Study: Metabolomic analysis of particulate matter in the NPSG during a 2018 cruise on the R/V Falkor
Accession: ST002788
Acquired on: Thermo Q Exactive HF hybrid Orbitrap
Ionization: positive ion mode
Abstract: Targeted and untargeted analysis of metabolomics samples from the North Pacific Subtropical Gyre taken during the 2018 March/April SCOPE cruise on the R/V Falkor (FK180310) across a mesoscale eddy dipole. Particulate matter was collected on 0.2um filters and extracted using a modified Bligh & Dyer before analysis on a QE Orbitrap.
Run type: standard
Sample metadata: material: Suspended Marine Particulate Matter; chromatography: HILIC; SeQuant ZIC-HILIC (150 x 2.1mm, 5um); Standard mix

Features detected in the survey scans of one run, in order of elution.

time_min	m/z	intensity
16.34	712.879	3.3e4
16.34	97.001	3.3e4
16.35	123.394	5.3e4
16.35	96.056	4.4e4
16.35	149.082	4.4e4
16.35	225.038	3.9e4
16.35	126.103	3.7e4
16.35	376.233	3.6e4
16.35	211.097	3.6e4
16.35	399.970	3.5e4
16.35	168.102	3.3e4
16.35	603.894	3.1e4
16.35	151.098	3.1e4
16.37	145.979	3.0e4
16.38	227.302	4.0e4
16.38	177.026	3.8e4
16.38	285.975	3.4e4
16.38	289.001	3.2e4
16.38	364.233	3.1e4
16.40	244.191	3.5e4
16.40	173.081	3.2e4
16.40	209.154	3.0e4
16.41	112.062	3.7e4
16.43	112.087	5.5e4
16.43	256.264	4.3e4
16.43	131.070	4.2e4
16.43	161.096	4.0e4
16.43	145.028	3.4e4
16.43	163.098	3.3e4
16.44	99.532	4.3e4
16.44	187.144	3.5e4
16.44	60.058	3.0e4
16.46	249.185	4.0e4
16.46	212.128	3.9e4
16.46	135.067	3.6e4
16.46	84.045	3.6e4
16.46	166.144	3.1e4
16.47	135.081	4.8e4
16.49	258.134	3.7e4
16.49	276.181	3.7e4
16.49	139.087	3.6e4
16.49	350.217	3.0e4
16.50	97.001	3.0e4
16.52	226.180	5.1e4
16.52	115.059	4.0e4
16.52	455.962	3.7e4
16.52	289.000	3.2e4
16.53	83.018	9.2e4
16.53	135.117	3.5e4
16.55	183.032	7.4e4
16.55	140.082	6.5e4
16.55	301.165	3.2e4
16.56	112.087	4.3e4
16.58	114.055	3.8e4
16.61	102.536	4.1e4
16.61	149.096	3.4e4
16.61	180.102	3.1e4
16.63	143.011	8.4e4
16.63	138.066	5.0e4
16.63	253.144	4.3e4
16.63	150.091	3.8e4
16.63	254.999	3.6e4
16.64	140.082	6.1e4
16.64	115.095	4.6e4
16.64	105.066	4.3e4
16.64	232.155	3.7e4
16.64	115.123	3.6e4
16.64	168.102	3.2e4
16.64	165.128	3.1e4
16.66	169.134	4.1e4
16.66	213.149	3.8e4
16.66	285.975	3.8e4
16.66	237.149	3.7e4
16.66	229.016	3.5e4
16.66	271.154	3.5e4
16.66	167.093	3.4e4
16.66	227.024	3.4e4
16.66	240.986	3.2e4
16.66	153.077	3.2e4
16.67	255.159	5.0e4
16.67	480.940	4.4e4
16.67	232.119	3.4e4
16.67	249.185	3.2e4
16.67	163.133	3.2e4
16.69	127.076	8.9e4
16.69	112.087	4.8e4
16.69	523.896	3.2e4
16.69	187.144	3.1e4
16.70	123.141	3.5e4
16.72	356.280	3.4e4
16.75	267.159	3.5e4
16.75	152.107	3.3e4
16.76	278.212	3.6e4
16.76	269.139	3.5e4
16.76	212.986	3.3e4
16.76	376.233	3.2e4
16.76	135.066	3.0e4
16.78	168.102	3.7e4
16.78	648.886	3.6e4
16.78	228.232	3.0e4
